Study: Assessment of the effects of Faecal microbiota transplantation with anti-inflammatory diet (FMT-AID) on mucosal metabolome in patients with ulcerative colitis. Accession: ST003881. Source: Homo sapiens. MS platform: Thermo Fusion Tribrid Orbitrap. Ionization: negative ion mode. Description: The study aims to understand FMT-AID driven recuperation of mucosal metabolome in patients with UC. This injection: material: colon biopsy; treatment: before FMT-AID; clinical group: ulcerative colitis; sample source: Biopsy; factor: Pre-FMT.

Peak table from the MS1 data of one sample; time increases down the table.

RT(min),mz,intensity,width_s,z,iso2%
0.91,294.928,2.7e4,11,-,-
0.91,358.948,2.7e4,23,-,-
0.91,428.058,2.6e4,11,-,-
0.91,424.966,2.5e4,11,-,-
0.91,310.994,2.5e4,19,-,-
0.91,413.033,2.3e4,11,-,-
0.91,178.940,2.2e4,12,-,-
0.91,443.812,2.0e4,7,-,-
0.91,428.848,1.9e4,7,-,-
0.91,318.095,1.7e4,9,-,-
0.91,116.921,1.6e4,9,-,-
0.91,313.010,1.6e4,9,-,-
0.91,152.002,1.4e4,7,-,-
0.94,364.945,9.4e4,12,-,-
0.94,398.026,9.3e4,16,-,-
0.94,341.005,8.9e4,23,-,-
0.94,296.978,8.3e4,16,-,-
0.94,381.812,7.3e4,12,-,-
0.94,223.832,6.4e4,42,-,-
0.94,198.918,5.9e4,14,-,-
0.94,252.905,5.7e4,12,-,-
0.94,266.959,5.5e4,9,-,-
0.94,200.934,5.5e4,39,-,-
0.94,378.982,4.7e4,30,-,-
0.94,519.053,4.7e4,16,-,-
0.94,197.895,4.6e4,12,-,-
0.94,476.959,4.3e4,12,-,-
0.94,288.988,4.0e4,9,-,-
0.94,268.870,4.0e4,12,-,-
0.94,260.934,3.9e4,9,-,-
0.94,365.817,3.8e4,14,-,-
0.94,330.870,3.1e4,9,-,-
0.94,169.834,3.1e4,12,-,-
0.94,194.952,2.8e4,14,-,-
0.94,383.809,2.7e4,9,-,-
0.94,143.970,2.7e4,18,-,-
0.94,356.990,2.4e4,14,-,-
0.94,154.975,2.4e4,39,-,-
0.94,194.901,2.2e4,11,-,-
0.94,336.888,2.2e4,21,-,-
0.94,574.936,2.2e4,9,-,-
0.94,510.859,2.1e4,9,-,-
0.94,254.902,2.0e4,9,-,-
0.94,489.042,2.0e4,14,-,-
0.94,343.020,2.0e4,16,-,-
0.94,268.983,2.0e4,16,-,-
0.94,386.927,1.9e4,9,-,-
0.94,283.835,1.5e4,11,-,-
0.94,348.950,1.5e4,9,-,-
0.94,371.015,1.4e4,21,-,-
0.94,286.843,1.4e4,21,-,-
0.94,280.984,1.3e4,16,-,-
0.94,207.015,1.3e4,11,-,-
0.94,459.031,1.2e4,12,-,-
0.94,382.031,1.0e4,7,-,-
0.97,294.999,8.9e4,26,-,-
0.97,319.812,8.9e4,14,-,-
0.97,126.980,8.7e4,35,-,-
0.97,298.911,7.3e4,12,-,-
0.97,98.974,6.9e4,25,-,-
0.97,208.962,5.9e4,23,-,-
0.97,388.065,5.7e4,11,-,-
0.97,326.065,5.5e4,14,-,-
0.97,321.809,5.4e4,12,-,-
0.97,396.888,5.1e4,12,-,-
0.97,303.817,4.1e4,12,-,-
0.97,429.021,3.7e4,18,-,-
0.97,206.870,3.6e4,41,-,-
0.97,110.976,2.6e4,55,-,-
0.97,208.867,2.5e4,39,-,-
0.97,80.982,2.5e4,32,-,-
0.97,231.863,2.5e4,16,-,-
0.97,138.890,1.7e4,9,-,-
0.97,438.982,1.6e4,9,-,-
0.97,399.010,1.6e4,9,-,-
0.97,328.062,1.5e4,9,-,-
0.97,132.949,1.5e4,11,-,-
0.97,145.924,1.4e4,9,-,-
0.97,284.843,1.4e4,7,-,-
0.97,333.895,1.2e4,21,-,-
0.99,132.900,9.8e4,16,-,-
0.99,159.011,8.5e4,9,-,-
0.99,238.977,8.0e4,5,-,-
0.99,118.948,7.3e4,25,-,-
0.99,137.892,6.6e4,16,-,-
0.99,261.805,6.4e4,28,-,-
0.99,290.088,5.7e4,18,-,-
0.99,159.965,3.1e4,12,-,-
0.99,132.996,3.1e4,14,-,-
0.99,305.814,2.9e4,16,-,-
0.99,417.021,1.7e4,9,-,-
0.99,225.829,1.2e4,9,-,-
1.02,350.950,9.4e4,7,-,-
1.02,232.940,7.3e4,9,-,-
1.02,214.996,5.7e4,7,-,-
1.02,363.034,5.3e4,9,-,-
1.02,442.121,4.8e4,7,-,-
1.02,763.193,4.4e4,9,-,-
1.02,236.978,4.0e4,23,-,-
1.02,223.900,3.8e4,14,-,-
1.02,206.938,3.3e4,16,-,-
1.02,321.023,3.3e4,9,-,-
1.02,703.188,2.9e4,7,-,-
1.02,319.880,2.5e4,9,-,-
1.02,333.022,1.9e4,11,-,-
1.02,198.025,1.8e4,34,-,-
1.02,164.839,1.6e4,11,-,-
1.02,146.962,1.2e4,18,-,-
1.05,133.017,9.4e4,14,-,-
1.05,295.853,8.1e4,12,-,-
1.05,293.856,7.6e4,14,-,-
1.05,244.023,4.6e4,5,-,-
1.05,331.948,4.4e4,7,-,-
1.05,304.115,2.5e4,7,-,-
1.05,297.850,2.5e4,12,-,-
1.05,229.049,2.0e4,14,-,-
1.05,133.003,1.7e4,9,-,-
1.05,255.884,1.5e4,11,-,-
1.08,136.028,5.4e4,5,-,-
1.08,281.055,5.3e4,5,-,-
1.08,341.039,5.3e4,5,-,-
1.08,148.044,5.2e4,7,-,-
1.08,439.097,4.2e4,7,-,-
1.08,174.041,3.9e4,5,-,-
1.08,116.072,3.8e4,11,-,-
1.08,380.003,3.7e4,5,-,-
1.08,211.001,3.6e4,11,-,-
1.08,217.013,3.6e4,9,-,-
1.08,133.019,3.3e4,11,-,-
1.08,146.997,2.9e4,9,-,-
1.08,80.976,2.2e4,25,-,-
1.08,199.774,1.7e4,55,-,-
1.08,281.020,1.6e4,16,-,-
1.11,133.011,5.9e4,14,-,-
1.11,89.015,5.4e4,9,-,-
1.11,80.967,2.4e4,32,-,-
1.11,213.017,2.2e4,37,-,-
1.11,279.004,1.5e4,12,-,-
1.14,448.087,2.0e4,11,-,-
1.14,459.068,1.4e4,32,-,-
1.14,254.902,1.2e4,21,-,-
1.17,221.835,9.6e4,42,-,-
1.17,164.839,2.6e4,12,-,-
1.17,126.998,2.5e4,19,-,-
1.17,96.971,2.3e4,37,-,-
1.17,287.958,2.0e4,16,-,-
1.17,224.843,1.7e4,35,-,-
1.17,169.834,1.6e4,25,-,-
1.17,151.874,1.5e4,28,-,-
1.17,252.875,1.1e4,12,-,-
1.17,320.893,1.1e4,18,-,-
1.20,125.001,7.7e4,25,-,-
1.20,186.046,7.7e4,18,-,-
1.20,89.016,5.4e4,11,-,-
1.20,152.996,5.3e4,42,-,-
1.20,114.024,5.2e4,23,-,-
1.20,89.022,5.1e4,7,-,-
1.20,80.917,2.0e4,34,-,-
1.20,188.866,1.2e4,27,-,-
1.20,225.829,1.0e4,19,-,-
1.20,171.947,8.5e3,11,-,-
1.20,297.919,8.4e3,14,-,-
1.23,125.873,7.3e4,57,-,-
1.23,316.981,5.1e4,46,-,-
1.23,300.040,4.8e4,48,-,-
1.23,127.870,3.9e4,58,-,-
1.23,160.030,2.8e4,19,-,-
1.23,154.869,2.7e4,30,-,-
1.23,225.915,2.0e4,23,-,-
1.23,122.894,1.9e4,35,-,-
1.23,211.049,1.7e4,7,-,-
1.23,287.052,1.3e4,46,-,-
1.23,182.923,1.1e4,11,-,-
1.23,248.978,9.7e3,16,-,-
1.23,243.968,9.5e3,9,-,-
1.23,428.058,9.4e3,12,-,-
1.23,200.904,9.3e3,12,-,-
1.23,184.939,9.0e3,9,-,-
1.23,144.030,9.0e3,14,-,-
1.23,226.840,8.4e3,14,-,-
1.26,208.954,7.8e4,27,-,-
1.26,217.883,5.4e4,32,-,-
1.26,233.008,4.0e4,11,-,-
1.26,197.813,3.9e4,28,-,-
1.26,611.146,3.1e4,12,-,-
1.26,211.894,3.1e4,28,-,-
1.26,241.758,2.7e4,34,-,-
1.26,152.023,2.7e4,11,-,-
1.26,251.863,2.3e4,28,-,-
1.26,159.860,2.2e4,34,-,-
1.26,169.899,2.2e4,27,-,-
1.26,366.058,2.1e4,30,-,-
1.26,78.919,1.9e4,44,-,-
1.26,239.760,1.7e4,34,-,-
1.26,151.030,1.5e4,9,-,-
1.26,171.896,1.4e4,23,-,-
1.26,214.890,1.2e4,23,-,-
1.26,361.877,9.3e3,19,-,-
1.29,157.863,5.0e4,35,-,-
1.29,275.890,2.8e4,28,-,-
1.29,270.985,2.2e4,9,-,-
1.29,198.925,1.8e4,27,-,-
1.29,243.755,1.5e4,32,-,-
1.29,189.000,1.5e4,9,-,-
1.29,179.842,1.5e4,16,-,-
1.29,200.922,1.2e4,25,-,-
1.29,201.042,8.9e3,28,-,-
1.32,249.866,2.1e4,32,-,-
1.32,250.952,1.2e4,7,-,-
1.32,266.989,1.2e4,25,-,-
1.32,278.899,1.2e4,16,-,-
1.32,89.018,1.1e4,18,-,-
1.32,359.879,1.0e4,25,-,-
1.35,105.019,8.7e4,7,-,-
1.35,208.983,4.7e4,25,-,-
1.35,89.034,2.8e4,18,-,-
1.35,260.925,1.9e4,27,-,-
1.35,270.954,1.6e4,21,-,-
1.35,218.896,1.5e4,39,-,-
1.35,258.892,9.2e3,28,-,-
1.38,89.033,4.2e4,11,-,-
1.38,89.023,3.7e4,28,-,-
1.38,176.837,1.6e4,27,-,-
1.38,314.897,9.2e3,9,-,-
1.38,283.835,9.0e3,7,-,-
1.41,216.899,3.9e4,30,-,-
1.41,172.843,3.5e4,41,-,-
1.41,216.919,2.1e4,28,-,-
1.41,318.997,1.7e4,25,-,-
1.41,89.016,1.4e4,32,-,-
1.41,341.794,1.0e4,9,-,-
1.41,270.867,9.5e3,9,-,-
1.44,212.887,3.0e4,30,-,-
1.44,274.887,2.6e4,30,-,-
1.44,164.839,2.4e4,11,-,-
1.44,136.918,2.0e4,42,-,-
1.44,197.815,1.7e4,36,-,-
1.44,126.905,1.7e4,30,-,-
1.44,262.765,1.2e4,34,-,-
1.44,318.705,1.1e4,28,-,-
1.44,276.884,8.2e3,7,-,-
1.47,214.884,1.9e4,34,-,-
1.47,316.707,1.6e4,39,-,-
1.47,161.914,1.1e4,18,-,-
1.47,177.019,1.0e4,16,-,-
1.47,181.947,1.0e4,20,-,-
1.47,274.858,8.2e3,12,-,-
1.47,197.834,6.6e3,25,-,-
1.50,89.026,4.4e4,25,-,-
1.50,420.022,4.1e4,14,-,-
1.50,210.951,2.9e4,27,-,-
1.50,201.038,2.3e4,7,-,-
1.50,231.968,1.9e4,7,-,-
1.50,179.842,1.7e4,16,-,-
1.50,318.978,1.5e4,44,-,-
1.50,239.913,1.2e4,16,-,-
1.50,294.000,1.2e4,7,-,-
1.50,226.928,1.0e4,23,-,-
1.50,82.954,9.8e3,30,-,-
1.50,88.040,8.9e3,28,-,-
1.53,223.918,6.2e4,27,-,-
1.53,157.012,5.5e4,11,-,-
1.53,148.980,5.2e4,27,-,-
1.53,218.982,4.4e4,11,-,-
1.53,233.947,2.6e4,12,-,-
1.53,503.093,1.7e4,7,-,-
1.53,405.901,1.4e4,7,-,-
1.53,286.971,1.3e4,32,-,-
1.53,613.141,1.2e4,23,-,-
1.53,444.033,1.2e4,11,-,-
1.53,443.108,1.1e4,7,-,-
1.53,279.048,1.1e4,11,-,-
1.53,566.115,7.6e3,7,-,-
1.53,347.911,6.4e3,7,-,-
1.53,195.837,6.2e3,25,-,-
1.55,325.045,8.1e4,11,-,-
1.55,306.058,5.1e4,11,-,-
1.55,360.998,3.0e4,12,-,-
1.55,341.030,2.9e4,12,-,-
1.55,380.004,2.3e4,20,-,-
1.55,232.000,1.9e4,20,-,-
1.55,197.840,1.4e4,32,-,-
1.55,398.998,1.2e4,11,-,-
1.55,148.033,1.2e4,11,-,-
1.55,195.843,1.2e4,16,-,-
1.55,369.925,1.1e4,9,-,-
1.55,404.027,1.0e4,9,-,-
1.55,403.904,1.0e4,9,-,-
1.55,280.036,9.6e3,9,-,-
1.55,207.068,6.7e3,32,-,-
1.58,197.814,3.8e4,37,-,-
1.58,197.777,3.3e4,28,-,-
1.58,90.994,3.0e4,16,-,-
1.58,195.781,2.4e4,12,-,-
1.58,222.830,2.2e4,39,-,-
1.58,367.927,1.8e4,11,-,-
1.58,148.962,1.5e4,9,-,-
1.58,204.989,1.2e4,7,-,-
1.58,260.767,9.8e3,37,-,-
1.58,241.892,9.6e3,14,-,-
1.58,258.994,8.8e3,18,-,-
1.58,156.030,8.3e3,23,-,-
1.58,301.021,7.8e3,7,-,-
1.58,130.944,7.1e3,18,-,-
1.61,197.804,3.7e4,27,-,-
1.61,195.806,2.8e4,41,-,-
1.61,226.950,1.7e4,20,-,-
1.61,170.871,1.4e4,39,-,-
1.61,128.881,1.1e4,21,-,-
1.61,467.716,1.0e4,21,-,-
1.61,168.944,8.6e3,12,-,-
1.64,138.933,6.3e4,44,-,-
1.64,195.807,3.1e4,14,-,-
1.64,187.874,2.8e4,23,-,-
1.64,140.930,2.3e4,23,-,-
1.64,256.997,2.1e4,46,-,-
1.64,189.871,1.8e4,30,-,-
1.64,224.827,1.7e4,44,-,-
1.64,297.733,1.6e4,39,-,-
1.64,200.904,1.4e4,14,-,-
1.64,314.710,1.3e4,32,-,-
1.64,294.029,1.2e4,23,-,-
1.64,181.918,1.2e4,32,-,-
1.64,295.736,1.1e4,30,-,-
1.64,383.115,1.0e4,18,-,-
1.64,406.652,9.2e3,7,-,-
1.64,180.860,7.9e3,20,-,-
1.67,441.682,9.3e4,23,-,-
1.67,439.684,7.7e4,21,-,-
1.67,443.679,5.3e4,23,-,-
1.67,166.924,4.5e4,32,-,-
1.67,164.839,3.4e4,23,-,-
1.67,437.688,3.3e4,21,-,-
1.67,197.838,3.2e4,48,-,-
1.67,91.013,3.0e4,23,-,-
1.67,144.870,2.4e4,20,-,-
1.67,445.676,2.4e4,21,-,-
1.67,222.886,2.1e4,21,-,-
1.67,166.975,2.0e4,249,-,-
1.67,199.800,1.9e4,30,-,-
1.67,272.000,1.9e4,71,-,-
1.67,404.015,1.7e4,20,-,-
1.67,199.836,1.5e4,53,-,-
1.67,150.023,1.4e4,55,-,-
1.67,224.883,1.3e4,23,-,-
1.67,158.847,9.9e3,28,-,-
1.67,172.871,9.0e3,12,-,-
1.67,190.875,8.8e3,11,-,-
1.67,256.960,8.6e3,12,-,-
1.67,413.650,8.4e3,9,-,-
1.67,217.013,7.6e3,14,-,-
1.67,346.126,5.6e3,9,-,-
1.67,366.058,5.6e3,20,-,-
1.70,162.842,3.6e4,51,-,-
1.70,195.817,3.4e4,57,-,-
1.70,197.779,1.7e4,7,-,-
1.70,158.893,1.6e4,21,-,-
1.70,195.783,1.5e4,7,-,-
1.70,199.873,1.5e4,27,-,-
1.70,295.984,1.4e4,9,-,-
1.70,197.817,1.0e4,23,-,-
1.70,212.857,9.8e3,16,-,-
1.70,165.040,9.5e3,18,-,-
1.70,195.820,8.5e3,23,-,-
1.70,148.864,7.6e3,12,-,-
1.70,170.945,7.0e3,9,-,-
1.70,236.858,6.9e3,12,-,-
1.73,217.866,9.3e4,32,-,-
1.73,238.025,3.4e4,12,-,-
1.73,174.887,3.3e4,32,-,-
1.73,217.083,2.9e4,12,-,-
1.73,224.980,2.9e4,12,-,-
1.73,304.079,2.4e4,16,-,-
1.73,340.908,1.7e4,7,-,-
1.73,342.905,1.7e4,11,-,-
1.73,266.947,1.4e4,12,-,-
1.73,314.961,1.2e4,11,-,-
1.73,201.871,1.1e4,25,-,-
1.73,254.981,1.1e4,18,-,-
1.73,214.854,9.6e3,14,-,-
1.73,297.981,8.9e3,7,-,-
1.76,156.896,9.4e4,21,-,-
1.76,197.803,3.9e4,39,-,-
1.76,150.887,2.7e4,21,-,-
1.76,96.922,2.6e4,23,-,-
1.76,91.013,2.5e4,12,-,-
1.76,146.867,2.3e4,20,-,-
1.76,378.104,1.7e4,21,-,-
1.76,219.863,1.7e4,30,-,-
1.76,156.916,1.5e4,21,-,-
1.76,185.057,1.3e4,12,-,-
1.76,240.023,1.2e4,9,-,-
1.76,176.884,1.2e4,27,-,-
1.76,166.018,1.1e4,53,-,-
1.76,196.062,1.0e4,9,-,-
1.76,304.932,9.9e3,7,-,-
1.76,172.868,9.2e3,21,-,-
1.76,160.844,7.8e3,16,-,-
1.76,180.876,7.7e3,9,-,-
1.76,168.949,7.3e3,16,-,-
